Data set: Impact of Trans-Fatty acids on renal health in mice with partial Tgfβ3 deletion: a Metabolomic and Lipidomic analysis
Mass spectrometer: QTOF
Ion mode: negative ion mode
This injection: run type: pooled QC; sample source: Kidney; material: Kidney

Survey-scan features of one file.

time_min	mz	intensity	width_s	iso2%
9.03	449.972	1.5e3	83	-
9.06	162.893	1.5e3	306	-
9.08	860.562	9.9e2	46	-
9.10	244.973	1.1e3	40	-
9.11	237.020	9.9e2	224	-
9.13	812.521	9.5e2	21	-
9.13	862.579	9.2e2	23	-
9.15	329.958	1.2e3	148	-
9.16	818.552	1.8e3	21	-
9.16	771.152	9.2e2	39	-
9.18	262.860	9.7e2	24	-
9.20	180.918	1.5e3	55	-
9.21	816.539	1.6e3	40	-
9.21	803.132	1.1e3	32	-
9.21	812.034	9.3e2	27	-
9.23	254.937	3.0e3	183	-
9.23	808.044	1.6e3	35	-
9.25	823.063	1.2e3	31	-
9.25	523.989	1.2e3	110	-
9.26	802.132	1.6e3	35	-
9.26	810.036	1.5e3	31	-
9.28	878.085	1.6e3	25	-
9.28	809.043	1.1e3	34	-
9.28	902.131	1.1e3	33	75
9.30	822.062	2.1e3	33	-
9.30	754.502	1.3e3	39	-
9.30	778.502	1.1e3	45	-
9.31	948.990	3.5e3	6	-
9.31	773.142	3.0e3	32	63
9.31	892.094	1.1e3	19	-
9.33	815.100	1.7e3	122	-
9.33	971.993	1.5e3	6	-
9.33	880.083	1.0e3	23	90
9.40	221.025	1.3e3	26	-
9.40	61.989	1.1e3	38	-
9.40	373.045	1.0e3	331	-
9.41	473.284	2.7e3	21	-
9.41	352.857	2.4e3	44	-
9.41	58.959	1.9e3	42	-
9.41	105.014	1.9e3	13	-
